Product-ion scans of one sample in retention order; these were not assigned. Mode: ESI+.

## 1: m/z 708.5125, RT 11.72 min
227.060 / 85, 439.415 / 386, 440.418 / 54, 441.417 / 60, 495.505 / 1000, 496.511 / 211, 497.515 / 212, 551.591 / 499, 552.597 / 157, 553.610 / 50, 607.682 / 285, 608.693 / 49, 609.695 / 56, 663.770 / 596, 664.777 / 315, 665.784 / 49, 687.818 / 53, 706.980 / 45

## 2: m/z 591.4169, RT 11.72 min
149.165 / 420, 179.193 / 402, 227.063 / 393, 252.999 / 482, 261.273 / 384, 283.302 / 429, 285.287 / 580, 318.066 / 447, 356.206 / 393, 377.401 / 634, 440.360 / 393, 494.766 / 473, 499.603 / 688, 523.890 / 447, 531.996 / 393, 538.859 / 473, 588.840 / 429, 589.688 / 1000

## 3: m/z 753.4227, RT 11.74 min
263.253 / 57, 431.130 / 64, 495.493 / 58, 497.507 / 63, 551.667 / 62, 617.794 / 87, 685.766 / 1000, 686.390 / 68, 686.773 / 538, 687.778 / 146, 707.830 / 57, 709.719 / 101, 710.725 / 150, 711.723 / 126, 713.704 / 78, 720.796 / 57, 751.837 / 68, 751.920 / 57

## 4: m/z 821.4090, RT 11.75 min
158.172 / 119, 159.042 / 132, 160.148 / 86, 161.187 / 90, 163.201 / 94, 178.179 / 98, 208.998 / 92, 355.042 / 111, 363.096 / 111, 363.130 / 90, 373.438 / 90, 685.761 / 1000, 685.879 / 128, 686.770 / 480, 686.846 / 94, 687.773 / 161, 818.523 / 111, 819.030 / 122

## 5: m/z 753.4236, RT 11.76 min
227.057 / 103, 228.066 / 60, 313.345 / 53, 325.042 / 63, 505.080 / 55, 508.746 / 60, 561.973 / 54, 685.768 / 1000, 686.771 / 501, 687.769 / 117, 688.769 / 63, 709.730 / 83, 709.798 / 63, 710.728 / 54, 711.721 / 160, 712.727 / 64, 713.719 / 55, 750.007 / 57

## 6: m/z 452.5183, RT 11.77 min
159.042 / 798, 179.081 / 741, 200.952 / 427, 227.060 / 450, 228.066 / 450, 273.276 / 562, 285.252 / 506, 308.224 / 472, 315.134 / 461, 317.098 / 472, 318.088 / 483, 332.090 / 450, 393.178 / 573, 413.473 / 1000, 414.471 / 517, 443.197 / 652, 449.709 / 416, 452.512 / 416

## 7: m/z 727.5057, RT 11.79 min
685.767 / 1000, 686.772 / 436, 687.775 / 118

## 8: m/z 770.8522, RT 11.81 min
108.132 / 320, 159.040 / 111, 165.209 / 70, 215.749 / 85, 227.062 / 1000, 228.064 / 85, 363.103 / 291, 431.122 / 438, 499.146 / 333, 524.656 / 104, 567.164 / 403, 568.143 / 103, 635.185 / 147, 685.778 / 93, 703.221 / 164, 706.977 / 76, 750.183 / 72, 767.884 / 99

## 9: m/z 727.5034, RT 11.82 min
685.768 / 1000, 686.772 / 440, 687.776 / 121

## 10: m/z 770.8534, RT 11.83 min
109.137 / 182, 132.168 / 114, 159.040 / 337, 227.063 / 1000, 228.064 / 190, 346.342 / 124, 363.104 / 541, 431.126 / 603, 433.121 / 116, 499.144 / 960, 501.149 / 170, 567.169 / 489, 568.143 / 149, 635.185 / 284, 635.742 / 118, 703.211 / 141, 768.054 / 147, 768.403 / 116

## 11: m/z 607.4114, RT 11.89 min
201.047 / 580, 203.165 / 592, 249.258 / 531, 267.095 / 691, 311.041 / 580, 337.088 / 938, 347.431 / 580, 348.129 / 543, 352.373 / 519, 417.439 / 642, 481.405 / 691, 510.674 / 568, 515.603 / 926, 517.603 / 555, 589.689 / 938, 603.826 / 519, 604.807 / 716, 605.723 / 1000

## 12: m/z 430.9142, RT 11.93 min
159.041 / 168, 165.169 / 45, 227.062 / 1000, 228.063 / 87, 295.085 / 111, 363.107 / 85

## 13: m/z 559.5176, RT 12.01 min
216.976 / 246, 227.005 / 456, 296.830 / 269, 323.201 / 252, 325.930 / 310, 353.010 / 263, 385.656 / 246, 389.453 / 263, 420.998 / 240, 473.413 / 269, 483.886 / 252, 515.456 / 333, 550.123 / 281, 553.527 / 263, 557.603 / 252, 557.622 / 246, 557.854 / 339, 559.512 / 1000

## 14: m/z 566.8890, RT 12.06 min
128.076 / 72, 151.159 / 69, 159.002 / 388, 180.190 / 72, 200.184 / 72, 205.213 / 97, 209.186 / 71, 227.007 / 1000, 227.218 / 77, 295.005 / 237, 363.014 / 457, 364.022 / 74, 416.818 / 84, 431.017 / 322, 476.488 / 72, 524.539 / 77, 550.691 / 74, 563.490 / 71

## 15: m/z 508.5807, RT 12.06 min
171.004 / 750, 172.907 / 661, 177.908 / 768, 209.166 / 1000, 217.143 / 910, 227.008 / 589, 307.071 / 643, 370.721 / 643, 429.066 / 678, 432.371 / 839, 469.109 / 625, 469.445 / 661, 504.510 / 661, 505.544 / 803, 506.175 / 643, 506.435 / 643, 506.681 / 625

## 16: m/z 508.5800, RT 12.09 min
64.983 / 54, 200.948 / 49, 203.021 / 53, 226.957 / 101, 270.316 / 52, 277.202 / 56, 282.312 / 51, 298.905 / 47, 324.373 / 46, 371.157 / 46, 373.231 / 48, 439.159 / 47, 464.517 / 78, 466.490 / 49, 474.299 / 51, 491.544 / 65, 506.571 / 91, 508.578 / 1000

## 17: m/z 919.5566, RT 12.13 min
227.009 / 511, 363.027 / 234, 467.661 / 190, 503.361 / 268, 537.378 / 326, 564.397 / 202, 591.402 / 543, 607.395 / 270, 609.415 / 207, 659.450 / 192, 677.460 / 268, 785.726 / 207, 787.750 / 187, 799.739 / 243, 857.725 / 192, 874.756 / 197, 917.757 / 1000, 917.872 / 229

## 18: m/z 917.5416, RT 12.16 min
226.950 / 318, 362.935 / 124, 494.258 / 142, 503.243 / 499, 504.259 / 119, 531.238 / 123, 537.251 / 200, 565.242 / 193, 566.260 / 152, 591.255 / 294, 592.262 / 124, 593.257 / 128, 785.527 / 116, 814.531 / 130, 830.539 / 233, 899.525 / 228, 901.510 / 150, 917.544 / 1000

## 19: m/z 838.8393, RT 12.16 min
158.962 / 313, 177.059 / 104, 184.885 / 85, 226.952 / 1000, 305.322 / 94, 353.164 / 91, 362.927 / 481, 430.915 / 428, 498.901 / 140, 556.859 / 98, 566.883 / 417, 568.898 / 153, 634.878 / 270, 702.857 / 458, 706.615 / 117, 768.901 / 89, 770.843 / 138, 770.873 / 183

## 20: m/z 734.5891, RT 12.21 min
159.042 / 372, 174.978 / 179, 227.061 / 828, 236.264 / 834, 244.058 / 169, 249.277 / 166, 287.266 / 172, 291.347 / 162, 301.319 / 186, 363.100 / 510, 391.470 / 179, 401.428 / 197, 426.366 / 190, 431.122 / 1000, 499.130 / 234, 571.129 / 183, 648.849 / 193, 664.726 / 166

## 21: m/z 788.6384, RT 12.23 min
109.105 / 137, 159.004 / 152, 227.011 / 448, 236.211 / 392, 237.208 / 139, 242.984 / 211, 363.012 / 137, 484.514 / 204, 499.050 / 149, 502.535 / 1000, 503.536 / 320, 522.502 / 374, 523.502 / 222, 718.797 / 160, 784.802 / 167, 785.787 / 167, 785.893 / 175, 786.796 / 152

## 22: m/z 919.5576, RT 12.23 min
227.009 / 340, 491.372 / 295, 503.368 / 386, 531.372 / 265, 537.367 / 286, 538.384 / 353, 565.375 / 210, 573.401 / 265, 578.426 / 289, 591.409 / 505, 593.409 / 334, 659.448 / 274, 677.458 / 325, 678.465 / 195, 857.746 / 225, 873.750 / 201, 901.781 / 261, 917.766 / 1000

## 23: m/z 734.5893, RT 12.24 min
159.004 / 200, 227.007 / 1000, 236.210 / 255, 237.226 / 135, 301.249 / 144, 363.016 / 301, 431.018 / 448, 456.486 / 197, 474.497 / 901, 475.500 / 283, 482.502 / 309, 500.517 / 137, 567.025 / 144, 647.689 / 307, 648.673 / 178, 732.823 / 135, 732.998 / 165, 733.033 / 234

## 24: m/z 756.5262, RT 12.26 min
218.984 / 287, 227.002 / 759, 229.171 / 236, 370.424 / 246, 412.506 / 256, 417.396 / 277, 431.018 / 302, 667.644 / 241, 671.701 / 251, 673.695 / 1000, 674.707 / 261, 695.676 / 287, 712.547 / 359, 718.915 / 251, 752.763 / 241, 752.807 / 333, 753.843 / 287, 754.966 / 261

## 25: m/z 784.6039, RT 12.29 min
160.132 / 307, 163.190 / 278, 227.005 / 472, 236.206 / 369, 237.200 / 278, 299.307 / 284, 391.380 / 398, 431.017 / 438, 466.663 / 318, 486.508 / 284, 502.530 / 1000, 504.496 / 415, 522.498 / 733, 697.703 / 562, 698.689 / 682, 698.729 / 466, 718.802 / 364, 781.606 / 312

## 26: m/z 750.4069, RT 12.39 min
135.002 / 98, 158.963 / 102, 226.952 / 385, 279.097 / 75, 400.262 / 76, 447.911 / 78, 465.992 / 82, 499.724 / 90, 635.098 / 72, 682.628 / 79, 709.384 / 1000, 710.382 / 380, 711.379 / 469, 712.386 / 185, 713.400 / 136, 746.847 / 176, 747.840 / 73, 748.854 / 82

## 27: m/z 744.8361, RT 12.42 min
226.952 / 168, 226.984 / 95, 242.925 / 131, 270.977 / 100, 338.272 / 100, 364.929 / 118, 377.271 / 95, 431.240 / 107, 494.559 / 168, 496.991 / 95, 575.140 / 107, 608.885 / 100, 709.381 / 1000, 740.633 / 118, 741.594 / 95, 741.651 / 150, 741.970 / 95, 744.830 / 274

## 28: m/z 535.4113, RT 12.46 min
44.938 / 104, 158.968 / 146, 226.951 / 288, 277.769 / 144, 279.172 / 1000, 280.171 / 608, 297.177 / 106, 301.177 / 119, 320.199 / 166, 333.906 / 113, 466.856 / 106, 471.792 / 126, 505.270 / 128, 532.446 / 111, 532.524 / 161, 533.434 / 215, 533.549 / 111, 535.415 / 586

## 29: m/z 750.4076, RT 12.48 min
709.383 / 1000, 710.386 / 490, 711.382 / 438, 712.385 / 211, 713.382 / 44

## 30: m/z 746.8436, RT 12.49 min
693.354 / 73, 709.383 / 1000, 710.385 / 343, 711.382 / 197, 746.851 / 40

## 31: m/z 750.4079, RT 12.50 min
709.382 / 1000, 710.385 / 396, 711.382 / 452, 712.385 / 189, 713.385 / 42

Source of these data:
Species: Cyanobacteria
Acquired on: maXis
Preparation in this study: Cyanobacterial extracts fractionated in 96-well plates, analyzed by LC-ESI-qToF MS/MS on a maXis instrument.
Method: LC-ESI-qToF MS/MS, maXis
Project: Cyanobacteria
MassIVE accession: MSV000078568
